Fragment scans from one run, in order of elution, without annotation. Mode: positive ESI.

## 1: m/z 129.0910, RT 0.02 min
Major (>10%) at m/z 111.0806,129.0910,111.1170,111.0444.
Minor (<10%) at m/z 101.0600.

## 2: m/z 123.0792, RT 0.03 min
Major (>10%) at m/z 123.0802,105.0338.
Minor (<10%) at m/z 108.0574,102.0072.

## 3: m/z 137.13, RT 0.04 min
Major (>10%) at m/z 137.1323,109.0651,109.1013.
Minor (<10%) at m/z 119.0492,119.0856.

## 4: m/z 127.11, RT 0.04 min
Major (>10%) at m/z 109.1014,127.1118,109.0650.
Minor (<10%) at m/z 109.0287,107.0857.

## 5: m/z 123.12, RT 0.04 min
Major (>10%) at m/z 123.1169,105.0337.
Minor (<10%) at m/z 105.0701,121.1013.

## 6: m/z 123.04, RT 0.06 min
Major (>10%) at m/z 105.0338.
Minor (<10%) at m/z 121.1012,100.9964.

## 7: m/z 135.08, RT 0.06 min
Major (>10%) at m/z 107.0858,135.0804,107.0494,105.0703.
Minor (<10%) at m/z 119.0855,117.0700,109.0649,125.0598,120.0936,115.0547,125.9901.

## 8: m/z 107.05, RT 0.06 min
Major (>10%) at m/z 107.0494,105.0702,105.0450.

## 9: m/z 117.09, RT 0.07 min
Major (>10%) at m/z 115.0543,117.0911,107.6605.

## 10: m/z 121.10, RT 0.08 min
Major (>10%) at m/z 121.1013,105.0701,103.0545.
Minor (<10%) at m/z 119.0861.

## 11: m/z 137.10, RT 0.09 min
Major (>10%) at m/z 109.0651,109.1013,119.0494.
Minor (<10%) at m/z 119.0852.

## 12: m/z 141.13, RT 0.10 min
Major (>10%) at m/z 123.1170,141.1273,123.0803.
Minor (<10%) at m/z 124.0349,123.0444.

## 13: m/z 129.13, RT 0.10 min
Major (>10%) at m/z 111.0807,111.1170,111.0441.
Minor (<10%) at m/z 101.0601.

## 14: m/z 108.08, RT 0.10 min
Major (>10%) at m/z 108.0813.
Minor (<10%) at m/z 106.0733.

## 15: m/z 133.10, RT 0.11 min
Major (>10%) at m/z 105.0702,133.1011.
Minor (<10%) at m/z 131.0852,115.0545.

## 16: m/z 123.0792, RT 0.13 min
Major (>10%) at m/z 123.0802,105.0338.
Minor (<10%) at m/z 108.0571,121.1012.

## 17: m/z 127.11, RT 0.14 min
Major (>10%) at m/z 109.1014,127.1119,109.0651.
Minor (<10%) at m/z 109.0289.

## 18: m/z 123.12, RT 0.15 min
Major (>10%) at m/z 123.1169,105.0337.
Minor (<10%) at m/z 108.0573,121.1011.

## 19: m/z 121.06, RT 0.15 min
Major (>10%) at m/z 105.0702,103.0547,119.0857.
Minor (<10%) at m/z 105.0447.

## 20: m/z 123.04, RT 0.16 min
Major (>10%) at m/z 105.0338,105.0450.
Minor (<10%) at m/z 105.0700,108.0573.

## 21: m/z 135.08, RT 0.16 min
Major (>10%) at m/z 107.0858,135.0804,107.0492,105.0702.
Minor (<10%) at m/z 119.0855,117.0704,109.0651,119.0606.

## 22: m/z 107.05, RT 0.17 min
Major (>10%) at m/z 107.0495,105.0702,105.0449.

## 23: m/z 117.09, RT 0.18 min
Major (>10%) at m/z 117.0912,115.0542.

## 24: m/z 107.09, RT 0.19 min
Major (>10%) at m/z 105.0702,105.0451.

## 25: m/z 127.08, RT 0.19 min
Major (>10%) at m/z 109.1014,109.0651.
Minor (<10%) at m/z 109.0285,114.8556.

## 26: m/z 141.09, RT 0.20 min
Major (>10%) at m/z 123.1169,141.0908,123.0806.
Minor (<10%) at m/z 123.0444,113.0959.

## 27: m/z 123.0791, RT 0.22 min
Major (>10%) at m/z 123.0800,105.0338.
Minor (<10%) at m/z 121.1012,105.0698,108.0574,109.0932.

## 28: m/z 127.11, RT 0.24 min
Major (>10%) at m/z 109.1014,127.1117,109.0650.
Minor (<10%) at m/z 109.0290.

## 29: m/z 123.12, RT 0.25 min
Major (>10%) at m/z 123.1169,105.0337.
Minor (<10%) at m/z 121.1010,105.0704,103.0226.

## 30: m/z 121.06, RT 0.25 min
Major (>10%) at m/z 105.0701,103.0544.
Minor (<10%) at m/z 119.0853.

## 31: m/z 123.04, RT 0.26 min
Major (>10%) at m/z 105.0338.
Minor (<10%) at m/z 108.0573,105.0700,108.1373.

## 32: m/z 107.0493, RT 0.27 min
Major (>10%) at m/z 107.0494,105.0701.
Minor (<10%) at m/z 105.0449.

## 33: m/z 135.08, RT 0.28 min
Major (>10%) at m/z 107.0858,135.0804,107.0494,105.0702.
Minor (<10%) at m/z 119.0858,109.0649,117.0702,120.0939,115.0549,133.0276.

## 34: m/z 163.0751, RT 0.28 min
Major (>10%) at m/z 163.0751,105.0338,145.0648,121.0648,107.0859,117.0700,135.0805.
Minor (<10%) at m/z 123.0804,147.0804,105.0702,121.1015,135.0441,135.1167,119.0855,107.0494.

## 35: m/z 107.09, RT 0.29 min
Major (>10%) at m/z 105.0701,105.0451.

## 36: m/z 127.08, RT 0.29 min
Major (>10%) at m/z 109.1014,109.0650.
Minor (<10%) at m/z 109.0287.

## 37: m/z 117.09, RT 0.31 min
Major (>10%) at m/z 117.0908,115.0542,107.7610.

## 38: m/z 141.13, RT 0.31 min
Major (>10%) at m/z 123.1169,141.1273,123.0807.
Minor (<10%) at m/z 113.0965.

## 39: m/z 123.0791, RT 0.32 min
Major (>10%) at m/z 105.0338,123.0801.
Minor (<10%) at m/z 121.1015.

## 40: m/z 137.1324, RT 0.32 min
Major (>10%) at m/z 137.1323,109.0651,109.1014.
Minor (<10%) at m/z 119.0492,119.0854.

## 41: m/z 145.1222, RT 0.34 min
Major (>10%) at m/z 145.1223,103.0756,117.0911,109.1014,117.0703.
Minor (<10%) at m/z 127.1118,115.0755.

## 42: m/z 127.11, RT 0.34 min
Major (>10%) at m/z 109.1014,127.1118,109.0651.
Minor (<10%) at m/z 109.0286.

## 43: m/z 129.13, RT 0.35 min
Major (>10%) at m/z 111.0807,111.1169,111.0443,101.0601.
Minor (<10%) at m/z 129.1272.

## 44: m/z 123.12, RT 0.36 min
Major (>10%) at m/z 123.1169,105.0338.
Minor (<10%) at m/z 108.0576,105.0700,120.1592,104.9414.

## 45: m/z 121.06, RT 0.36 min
Major (>10%) at m/z 105.0702,103.0546.
Minor (<10%) at m/z 119.0857,105.0448.

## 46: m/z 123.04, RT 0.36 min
Major (>10%) at m/z 105.0337.
Minor (<10%) at m/z 121.1012,108.0572.

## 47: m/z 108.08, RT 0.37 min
Major (>10%) at m/z 108.0810,108.0890,108.0448,108.0389,108.0524.
Minor (<10%) at m/z 107.0495.

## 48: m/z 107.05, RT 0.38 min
Major (>10%) at m/z 107.0494,105.0701,105.0448.

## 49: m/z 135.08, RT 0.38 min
Major (>10%) at m/z 107.0858,135.0804,107.0494.
Minor (<10%) at m/z 119.0854,105.0703,117.0701,109.0651.

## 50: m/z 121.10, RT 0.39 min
Major (>10%) at m/z 121.1013,105.0702,103.0546.
Minor (<10%) at m/z 119.0854,105.0451.

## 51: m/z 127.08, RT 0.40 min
Major (>10%) at m/z 109.1014,109.0651.
Minor (<10%) at m/z 109.0288.

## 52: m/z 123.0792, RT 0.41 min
Major (>10%) at m/z 123.0800,105.0338.
Minor (<10%) at m/z 108.0571.

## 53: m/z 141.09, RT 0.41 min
Major (>10%) at m/z 123.1169,141.0908,123.0805.
Minor (<10%) at m/z 123.0441,113.0955.

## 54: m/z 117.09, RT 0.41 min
Major (>10%) at m/z 115.0544,117.0912.

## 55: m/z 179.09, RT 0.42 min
Major (>10%) at m/z 137.0820,179.0914.
Minor (<10%) at m/z 161.0959,105.0337,161.1320,120.0558,161.0831,119.0857,109.1015,121.0653,137.0594,123.1170,105.0708,110.0712,161.0590,121.1009,108.9284,147.1814.

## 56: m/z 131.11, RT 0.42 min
Major (>10%) at m/z 131.1064,103.0546,103.0760.

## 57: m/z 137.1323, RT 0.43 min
Major (>10%) at m/z 137.1323,109.0649,109.1012.
Minor (<10%) at m/z 119.0494,132.1699.

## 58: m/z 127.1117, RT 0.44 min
Major (>10%) at m/z 109.1014,127.1117,109.0650.
Minor (<10%) at m/z 109.0287.

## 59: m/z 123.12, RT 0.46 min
Major (>10%) at m/z 123.1169,105.0338.
Minor (<10%) at m/z 105.0699,111.0665,107.0498.

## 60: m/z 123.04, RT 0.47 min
Major (>10%) at m/z 105.0338.
Minor (<10%) at m/z 108.0575,107.0960.

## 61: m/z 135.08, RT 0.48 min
Major (>10%) at m/z 107.0858,135.0804,107.0495.
Minor (<10%) at m/z 119.0854,105.0702,117.0702,109.0652,120.0941,115.0541.

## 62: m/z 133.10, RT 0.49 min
Major (>10%) at m/z 105.0702,133.1011,131.0856,115.0545.
Minor (<10%) at m/z 103.0540.

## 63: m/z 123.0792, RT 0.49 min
Major (>10%) at m/z 123.0801,105.0338.
Minor (<10%) at m/z 105.0702,121.1016.

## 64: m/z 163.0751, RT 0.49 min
Major (>10%) at m/z 163.0752,105.0338,145.0648,117.0699,107.0856,121.0649,135.0802,123.0806,147.0802.
Minor (<10%) at m/z 135.0439,135.1170,105.0703,149.0452,121.1013,119.0860,107.0704.

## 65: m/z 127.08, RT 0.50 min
Major (>10%) at m/z 109.1014,109.0649.
Minor (<10%) at m/z 109.0285.

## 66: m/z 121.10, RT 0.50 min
Major (>10%) at m/z 121.1012,105.0701,103.0547.
Minor (<10%) at m/z 119.0859,105.0451.

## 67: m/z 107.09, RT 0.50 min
Major (>10%) at m/z 105.0702,105.0451.

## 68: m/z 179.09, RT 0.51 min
Major (>10%) at m/z 137.0820,179.0918.
Minor (<10%) at m/z 161.0960,119.0856,105.0340,121.0646,161.0819,109.1013,120.0556,161.1324,110.0713,107.0857,133.1010,123.1169,123.0804.

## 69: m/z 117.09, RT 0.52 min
Major (>10%) at m/z 115.0542,117.0912,113.2167.

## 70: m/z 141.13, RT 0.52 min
Major (>10%) at m/z 123.1169,123.0808,141.1273.
Minor (<10%) at m/z 113.0967.

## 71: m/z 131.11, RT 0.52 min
Major (>10%) at m/z 131.1069,103.0543,113.0592,103.0760.

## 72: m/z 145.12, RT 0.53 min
Major (>10%) at m/z 121.9662,122.0193,100.1123,113.9638,131.9742,103.9557.
Minor (<10%) at m/z 112.9669,120.9649,117.9762,116.9726,113.0599,115.9538,104.0087,127.0386,117.9693,128.9509,111.9847,100.9675.

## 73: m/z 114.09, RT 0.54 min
Major (>10%) at m/z 114.0915,108.9584.
Minor (<10%) at m/z 102.9479.

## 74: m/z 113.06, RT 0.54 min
Major (>10%) at m/z 113.0962,113.0599,113.0235.
Minor (<10%) at m/z 112.9668,111.9683.

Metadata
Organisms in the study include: Homo sapiens, Felis catus
Mass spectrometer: qExactive
Sample: method: C18 reversed phase, positive mode, QExactive, data-dependent MS/MS; extract: 70% methanol swab extract
Data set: Fermentation Festival Samples GNPS
